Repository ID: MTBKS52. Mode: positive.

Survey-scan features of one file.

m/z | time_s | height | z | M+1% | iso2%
791.623 | 847 | 5.1e0 | - | - | -
309.103 | 848 | 1.2e1 | - | - | -
101.508 | 848 | 1.0e1 | - | - | -
102.130 | 848 | 9.1e0 | - | - | -
291.108 | 848 | 8.0e0 | - | - | -
488.343 | 849 | 7.1e0 | - | - | -
658.517 | 850 | 1.5e1 | - | - | -
538.188 | 850 | 1.2e1 | - | - | -
634.662 | 850 | 8.1e0 | - | - | -
333.150 | 850 | 2.6e1 | - | - | -
270.599 | 850 | 2.5e1 | - | - | -
332.154 | 850 | 2.0e1 | - | - | -
271.602 | 851 | 1.2e1 | - | - | -
502.224 | 851 | 8.1e0 | - | - | -
548.515 | 851 | 7.1e0 | - | - | -
619.413 | 851 | 7.1e0 | - | - | -
506.261 | 852 | 1.9e1 | - | - | -
114.015 | 852 | 1.6e1 | - | - | -
292.610 | 852 | 6.1e0 | - | - | -
553.546 | 852 | 4.1e0 | - | - | -
271.093 | 852 | 3.7e1 | - | - | -
145.960 | 852 | 2.6e1 | - | - | -
142.991 | 852 | 1.8e1 | - | - | -
113.967 | 853 | 1.7e1 | - | - | -
101.510 | 853 | 1.2e1 | - | - | -
444.353 | 853 | 7.1e0 | - | - | -
483.272 | 854 | 2.8e1 | - | - | -
532.406 | 854 | 1.7e1 | - | - | -
149.024 | 854 | 1.1e1 | - | - | -
639.115 | 854 | 2.5e1 | - | - | -
526.431 | 854 | 2.2e1 | - | - | -
436.265 | 855 | 3.0e0 | - | - | -
536.182 | 855 | 1.7e1 | - | - | -
271.600 | 855 | 1.0e1 | - | - | -
125.973 | 855 | 1.0e1 | - | - | -
967.546 | 855 | 9.1e0 | - | - | -
112.517 | 856 | 2.9e1 | - | - | -
101.009 | 856 | 1.2e1 | - | - | -
178.985 | 856 | 8.1e0 | - | - | -
550.404 | 857 | 7.1e0 | - | - | -
111.611 | 857 | 3.1e0 | - | - | -
186.980 | 857 | 4.8e1 | - | - | -
141.958 | 857 | 2.9e1 | - | - | -
115.970 | 857 | 2.2e1 | - | - | -
443.338 | 857 | 2.0e1 | - | - | -
145.960 | 858 | 3.5e1 | - | - | -
537.198 | 858 | 2.4e1 | - | - | -
531.406 | 858 | 1.9e1 | - | - | -
543.186 | 858 | 1.4e1 | - | - | -
488.345 | 858 | 1.1e1 | - | - | -
154.964 | 858 | 1.5e1 | - | - | -
140.996 | 859 | 4.2e1 | - | - | -
486.311 | 859 | 9.1e0 | - | - | -
109.517 | 859 | 4.1e0 | - | - | -
269.102 | 859 | 1.2e1 | - | - | -
102.128 | 859 | 1.1e1 | - | - | -
112.118 | 859 | 5.1e0 | - | - | -
271.101 | 860 | 2.9e1 | - | - | -
291.612 | 860 | 1.8e1 | - | - | -
101.505 | 860 | 9.4e0 | - | - | -
467.284 | 861 | 4.1e1 | - | - | -
485.282 | 861 | 2.1e1 | - | - | -
142.993 | 861 | 1.9e1 | - | - | -
582.234 | 861 | 9.1e0 | - | - | -
128.956 | 861 | 8.1e0 | - | - | -
188.979 | 861 | 6.1e0 | - | - | -
454.449 | 862 | 8.1e0 | - | - | -
112.971 | 862 | 7.1e0 | - | - | -
115.967 | 863 | 2.6e1 | - | - | -
245.884 | 863 | 2.5e1 | - | - | -
507.277 | 863 | 2.3e1 | - | - | -
711.172 | 863 | 4.1e0 | - | - | -
314.283 | 863 | 3.0e1 | - | - | -
101.007 | 863 | 1.2e1 | - | - | -
271.604 | 863 | 1.1e1 | - | - | -
195.995 | 863 | 8.1e0 | - | - | -
481.470 | 863 | 6.1e0 | - | - | -
241.885 | 864 | 2.4e1 | - | - | -
682.145 | 864 | 9.1e0 | - | - | -
100.967 | 864 | 5.1e0 | - | - | -
291.616 | 864 | 2.2e1 | - | - | -
101.510 | 864 | 1.5e1 | - | - | -
147.950 | 864 | 6.1e0 | - | - | -
111.651 | 864 | 3.0e0 | - | - | -
144.985 | 865 | 1.5e1 | - | - | -
487.359 | 865 | 1.5e1 | - | - | -
291.118 | 865 | 9.1e0 | - | - | -
300.985 | 865 | 8.1e0 | - | - | -
186.978 | 865 | 4.1e1 | - | - | -
271.097 | 865 | 4.1e1 | - | - | -
967.542 | 865 | 1.2e1 | - | - | -
140.960 | 865 | 1.1e1 | - | - | -
470.489 | 865 | 9.1e0 | - | - | -
355.283 | 865 | 7.1e0 | - | - | -
367.194 | 866 | 2.8e1 | - | - | -
543.201 | 866 | 2.2e1 | - | - | -
443.333 | 866 | 1.7e1 | - | - | -
574.520 | 866 | 6.1e0 | - | - | -
284.910 | 866 | 2.7e1 | - | - | -
269.098 | 866 | 1.1e1 | - | - | -
540.454 | 866 | 8.1e0 | - | - | -
467.277 | 867 | 4.7e1 | - | - | -
110.021 | 867 | 2.4e1 | - | - | -
578.195 | 867 | 2.0e1 | - | - | -
537.195 | 867 | 2.0e1 | - | - | -
241.893 | 867 | 2.0e1 | - | - | -
685.152 | 867 | 1.1e1 | - | - | -
187.980 | 867 | 8.1e0 | - | - | -
364.343 | 867 | 4.1e0 | - | - | -
103.952 | 867 | 3.2e0 | - | - | -
137.969 | 868 | 9.1e0 | - | - | -
550.543 | 868 | 8.1e0 | - | - | -
158.966 | 868 | 1.7e1 | - | - | -
114.020 | 868 | 8.1e0 | - | - | -
680.112 | 868 | 4.1e0 | - | - | -
337.277 | 869 | 9.1e0 | - | - | -
282.901 | 869 | 9.1e0 | - | - | -
686.136 | 869 | 8.1e0 | - | - | -
532.493 | 869 | 6.2e0 | - | - | -
352.307 | 870 | 1.0e1 | - | - | -
244.897 | 870 | 8.1e0 | - | - | -
487.374 | 870 | 8.1e0 | - | - | -
245.884 | 871 | 2.5e1 | - | - | -
270.602 | 871 | 1.8e1 | - | - | -
112.975 | 871 | 4.4e0 | - | - | -
112.089 | 871 | 4.1e0 | - | - | -
512.228 | 871 | 8.9e0 | - | - | -
223.987 | 872 | 4.2e1 | - | - | -
101.074 | 872 | 2.6e1 | - | - | -
153.958 | 872 | 5.6e0 | - | - | -
141.989 | 872 | 3.6e1 | - | - | -
672.541 | 872 | 7.1e0 | - | - | -
369.173 | 872 | 5.1e0 | - | - | -
286.913 | 873 | 1.9e1 | - | - | -
304.976 | 873 | 1.4e1 | - | - | -
967.536 | 874 | 1.1e1 | - | - | -
103.965 | 874 | 5.1e0 | - | - | -
110.021 | 874 | 2.2e1 | - | - | -
271.096 | 875 | 3.2e1 | - | - | -
302.986 | 875 | 2.7e1 | - | - | -
117.964 | 875 | 1.1e1 | - | - | -
506.473 | 875 | 8.5e0 | - | - | -
182.189 | 876 | 1.0e1 | - | - | -
550.525 | 876 | 7.1e0 | - | - | -
186.984 | 876 | 3.8e1 | - | - | -
291.618 | 876 | 2.0e1 | - | - | -
282.908 | 876 | 7.1e0 | - | - | -
543.193 | 877 | 1.4e1 | - | - | -
284.910 | 877 | 4.1e1 | - | - | -
271.102 | 877 | 2.0e1 | - | - | -
506.263 | 877 | 1.7e1 | - | - | -
352.324 | 877 | 1.5e1 | - | - | -
496.475 | 877 | 1.3e1 | - | - | -
138.968 | 877 | 1.1e1 | - | - | -
257.271 | 878 | 3.6e1 | - | - | -
449.265 | 878 | 2.7e1 | - | - | -
485.279 | 878 | 2.0e1 | - | - | -
312.257 | 878 | 1.8e1 | - | - | -
101.009 | 878 | 1.3e1 | - | - | -
467.277 | 878 | 3.1e1 | - | - | -
113.961 | 878 | 9.1e0 | - | - | -
101.506 | 878 | 8.1e0 | - | - | -
161.972 | 878 | 7.1e0 | - | - | -
388.142 | 879 | 3.1e1 | - | - | -
408.655 | 879 | 1.9e1 | - | - | -
536.195 | 879 | 1.5e1 | - | - | -
636.307 | 879 | 4.1e1 | - | - | -
223.989 | 879 | 3.6e1 | - | - | -
780.258 | 879 | 2.4e1 | - | - | -
368.633 | 879 | 1.8e1 | - | - | -
144.990 | 879 | 1.8e1 | - | - | -
632.597 | 879 | 5.3e0 | - | - | -
507.277 | 880 | 2.7e1 | - | - | -
101.072 | 880 | 2.4e1 | - | - | -
110.017 | 880 | 1.9e1 | - | - | -
507.265 | 880 | 2.6e1 | - | - | -
537.184 | 880 | 1.8e1 | - | - | -
292.617 | 880 | 9.1e0 | - | - | -
409.650 | 880 | 7.1e0 | - | - | -
602.565 | 880 | 5.1e0 | - | - | -
137.969 | 881 | 1.2e1 | - | - | -
512.231 | 881 | 8.1e0 | - | - | -
540.456 | 882 | 2.2e1 | - | - | -
241.895 | 883 | 2.2e1 | - | - | -
244.898 | 883 | 1.1e1 | - | - | -
544.477 | 883 | 5.1e0 | - | - | -
167.995 | 883 | 4.1e0 | - | - | -
483.273 | 884 | 2.7e1 | - | - | -
158.967 | 884 | 1.6e1 | - | - | -
726.494 | 884 | 7.1e0 | - | - | -
144.984 | 885 | 2.0e1 | - | - | -
543.188 | 885 | 1.8e1 | - | - | -
101.007 | 885 | 1.6e1 | - | - | -
685.129 | 885 | 1.5e1 | - | - | -
532.493 | 885 | 8.1e0 | - | - | -
354.342 | 885 | 2.8e1 | - | - | -
241.884 | 885 | 2.7e1 | - | - | -
639.143 | 885 | 1.9e1 | - | - | -
485.294 | 885 | 1.7e1 | - | - | -
530.474 | 885 | 9.2e0 | - | - | -
521.501 | 885 | 7.1e0 | - | - | -
128.952 | 885 | 6.1e0 | - | - | -
501.378 | 886 | 1.7e1 | - | - | -
543.203 | 886 | 1.5e1 | - | - | -
160.974 | 886 | 1.0e1 | - | - | -
640.130 | 886 | 1.0e1 | - | - | -
339.351 | 886 | 7.1e0 | - | - | -
514.297 | 886 | 6.1e0 | - | - | -
507.273 | 886 | 3.4e1 | - | - | -
687.123 | 886 | 2.1e1 | - | - | -
292.623 | 886 | 5.1e0 | - | - | -
185.985 | 887 | 9.1e0 | - | - | -
452.437 | 887 | 7.1e0 | - | - | -
290.609 | 887 | 2.4e1 | - | - | -
537.201 | 887 | 1.5e1 | - | - | -
304.974 | 887 | 1.3e1 | - | - | -
562.531 | 887 | 1.3e1 | - | - | -
618.594 | 887 | 9.1e0 | - | - | -
112.967 | 887 | 6.1e0 | - | - | -
467.281 | 888 | 2.5e1 | - | - | -
540.195 | 888 | 2.2e1 | - | - | -
109.520 | 888 | 6.1e0 | - | - | -
580.581 | 889 | 1.6e1 | - | - | -
113.969 | 889 | 1.6e1 | - | - | -
604.575 | 889 | 1.5e1 | - | - | -
271.590 | 889 | 5.8e0 | - | - | -
352.180 | 889 | 1.5e1 | - | - | -
291.618 | 889 | 1.5e1 | - | - | -
138.982 | 890 | 1.6e1 | - | - | -
641.131 | 890 | 1.5e1 | - | - | -
536.524 | 890 | 1.3e1 | - | - | -
541.199 | 891 | 4.7e1 | 1 | 28 | -
592.591 | 891 | 1.4e1 | - | - | -
137.969 | 891 | 9.1e0 | - | - | -
160.986 | 891 | 4.1e0 | - | - | -
302.978 | 891 | 2.1e1 | - | - | -
265.257 | 891 | 2.1e1 | - | - | -
165.990 | 892 | 2.1e1 | - | - | -
313.911 | 892 | 1.1e1 | - | - | -
183.963 | 892 | 1.0e1 | - | - | -
506.260 | 892 | 1.0e1 | - | - | -
448.257 | 892 | 2.6e1 | - | - | -
594.606 | 892 | 1.8e1 | - | - | -
494.809 | 892 | 1.2e1 | - | - | -
245.882 | 893 | 3.7e1 | - | - | -
520.489 | 893 | 1.3e1 | - | - | -
526.540 | 894 | 1.4e1 | - | - | -
927.246 | 894 | 1.1e1 | - | - | -
178.989 | 894 | 1.0e1 | - | - | -
468.481 | 894 | 7.1e0 | - | - | -
507.282 | 895 | 4.3e1 | - | - | -
637.318 | 895 | 1.6e1 | - | - | -
142.991 | 896 | 2.7e1 | - | - | -
125.968 | 896 | 1.3e1 | - | - | -
524.524 | 896 | 1.3e1 | - | - | -
163.993 | 896 | 9.1e0 | - | - | -
165.992 | 896 | 3.8e1 | - | - | -
449.268 | 896 | 2.7e1 | - | - | -
540.561 | 896 | 1.6e1 | - | - | -
620.600 | 896 | 1.4e1 | - | - | -
300.988 | 896 | 6.1e0 | - | - | -
575.411 | 896 | 4.1e0 | - | - | -
101.070 | 897 | 4.2e1 | - | - | -
145.955 | 897 | 3.2e1 | - | - | -
113.520 | 897 | 8.1e0 | - | - | -
620.620 | 897 | 1.4e1 | - | - | -
263.240 | 898 | 2.8e1 | - | - | -
137.965 | 898 | 1.5e1 | - | - | -
338.338 | 898 | 2.6e1 | - | - | -
334.159 | 898 | 1.8e1 | - | - | -
183.961 | 898 | 1.6e1 | - | - | -
639.146 | 898 | 1.6e1 | - | - | -
456.459 | 898 | 1.0e1 | - | - | -
538.212 | 898 | 6.8e0 | - | - | -
454.418 | 899 | 1.8e1 | - | - | -
548.516 | 899 | 1.2e1 | - | - | -
178.993 | 899 | 1.1e1 | - | - | -
286.903 | 900 | 2.1e1 | - | - | -
494.805 | 900 | 2.0e1 | - | - | -
562.542 | 900 | 1.8e1 | - | - | -
449.262 | 900 | 1.5e1 | - | - | -
468.470 | 900 | 1.2e1 | - | - | -
149.028 | 900 | 8.1e0 | - | - | -
244.889 | 900 | 2.8e1 | - | - | -
498.505 | 900 | 1.6e1 | - | - | -
624.666 | 900 | 5.1e0 | - | - | -
413.324 | 901 | 1.1e1 | - | - | -
507.272 | 902 | 4.4e1 | - | - | -
144.981 | 902 | 4.1e1 | - | - | -
314.278 | 902 | 2.1e1 | - | - | -
505.244 | 902 | 2.3e1 | - | - | -
536.532 | 902 | 2.0e1 | - | - | -
494.476 | 902 | 1.5e1 | - | - | -
102.509 | 902 | 1.0e1 | - | - | -
111.280 | 902 | 9.7e0 | - | - | -
676.646 | 902 | 7.1e0 | - | - | -
526.525 | 903 | 1.7e1 | - | - | -
580.199 | 903 | 1.5e1 | - | - | -
247.877 | 903 | 9.1e0 | - | - | -
610.640 | 903 | 1.5e1 | - | - | -
656.620 | 903 | 5.1e0 | - | - | -
313.912 | 904 | 2.7e1 | - | - | -
632.609 | 904 | 1.7e1 | - | - | -
451.792 | 904 | 1.4e1 | - | - | -
246.878 | 904 | 1.4e1 | - | - | -
112.314 | 904 | 4.9e0 | - | - | -
338.348 | 904 | 2.2e1 | - | - | -
113.965 | 904 | 2.0e1 | - | - | -
576.560 | 904 | 1.5e1 | - | - | -
131.527 | 904 | 1.0e1 | - | - | -
619.609 | 904 | 9.1e0 | - | - | -
146.981 | 905 | 2.7e1 | - | - | -
510.502 | 905 | 2.4e1 | - | - | -
637.298 | 905 | 1.3e1 | - | - | -
109.518 | 905 | 9.1e0 | - | - | -
594.589 | 905 | 2.0e1 | - | - | -
449.262 | 905 | 1.2e1 | - | - | -
644.600 | 905 | 1.2e1 | - | - | -
470.475 | 905 | 1.1e1 | - | - | -
686.644 | 905 | 8.1e0 | - | - | -
112.085 | 905 | 8.1e0 | - | - | -
113.969 | 906 | 2.9e1 | - | - | -
246.883 | 906 | 1.5e1 | - | - | -
224.996 | 906 | 1.4e1 | - | - | -
149.019 | 906 | 8.7e0 | - | - | -
338.343 | 907 | 2.6e1 | - | - | -
506.477 | 907 | 1.5e1 | - | - | -
112.635 | 907 | 5.3e0 | - | - | -
494.806 | 907 | 2.7e1 | - | - | -
526.550 | 907 | 1.4e1 | - | - | -
471.272 | 907 | 9.1e0 | - | - | -
538.529 | 908 | 3.2e1 | - | - | -
453.797 | 908 | 3.1e1 | - | - | -
270.279 | 908 | 1.1e1 | - | - | -
215.886 | 908 | 1.0e1 | - | - | -
643.137 | 908 | 5.1e0 | - | - | -
101.011 | 909 | 3.7e1 | - | - | -
113.518 | 909 | 2.0e1 | - | - | -
562.539 | 909 | 2.7e1 | - | - | -
578.563 | 909 | 2.3e1 | - | - | -
146.984 | 909 | 2.3e1 | - | - | -
522.505 | 909 | 1.8e1 | - | - | -
646.619 | 909 | 1.5e1 | - | - | -
666.662 | 909 | 8.1e0 | - | - | -
534.503 | 910 | 2.5e1 | - | - | -
381.210 | 910 | 1.9e1 | - | - | -
574.540 | 910 | 1.6e1 | - | - | -
650.657 | 910 | 1.5e1 | - | - | -
648.672 | 910 | 1.2e1 | - | - | -
530.475 | 910 | 1.0e1 | - | - | -
145.960 | 910 | 4.5e1 | - | - | -
541.210 | 910 | 3.3e1 | - | - | -
178.996 | 910 | 1.4e1 | - | - | -
125.977 | 910 | 1.2e1 | - | - | -
285.906 | 910 | 1.0e1 | - | - | -
594.611 | 911 | 2.1e1 | - | - | -
558.496 | 911 | 2.1e1 | - | - | -
167.987 | 911 | 1.6e1 | - | - | -
101.967 | 911 | 1.2e1 | - | - | -
313.907 | 911 | 2.6e1 | - | - | -
111.279 | 911 | 1.4e1 | - | - | -
623.638 | 911 | 1.2e1 | - | - | -
679.590 | 911 | 3.3e0 | - | - | -
114.016 | 912 | 2.9e1 | - | - | -
550.543 | 912 | 2.4e1 | - | - | -
508.479 | 912 | 2.0e1 | - | - | -
546.495 | 912 | 1.4e1 | - | - | -
570.494 | 912 | 1.2e1 | - | - | -
467.281 | 912 | 1.2e1 | - | - | -
521.467 | 912 | 1.0e1 | - | - | -
528.526 | 912 | 6.7e0 | - | - | -
117.962 | 912 | 2.6e1 | - | - | -
566.568 | 912 | 2.0e1 | - | - | -
482.470 | 912 | 1.9e1 | - | - | -
660.644 | 912 | 1.3e1 | - | - | -
537.520 | 912 | 1.2e1 | - | - | -
451.801 | 912 | 1.1e1 | - | - | -
541.550 | 912 | 9.1e0 | - | - | -
101.509 | 913 | 4.1e1 | - | - | -
538.522 | 913 | 2.0e1 | - | - | -
258.913 | 913 | 1.9e1 | - | - | -
535.502 | 913 | 1.0e1 | - | - | -
492.476 | 913 | 9.1e0 | - | - | -
338.341 | 913 | 3.9e1 | - | - | -
592.587 | 913 | 2.3e1 | - | - | -
100.961 | 913 | 2.3e1 | - | - | -
622.611 | 913 | 1.6e1 | - | - | -
684.172 | 913 | 1.1e1 | - | - | -
652.700 | 913 | 9.1e0 | - | - | -
564.554 | 914 | 2.8e1 | - | - | -
224.999 | 914 | 1.7e1 | - | - | -
146.980 | 915 | 2.4e1 | - | - | -
256.912 | 915 | 2.3e1 | - | - | -
574.524 | 915 | 1.5e1 | - | - | -
137.969 | 915 | 2.2e1 | - | - | -
111.912 | 915 | 1.3e1 | - | - | -
497.482 | 915 | 7.1e0 | - | - | -
589.251 | 916 | 3.4e1 | - | - | -
512.503 | 916 | 1.6e1 | - | - | -
670.627 | 916 | 1.2e1 | - | - | -
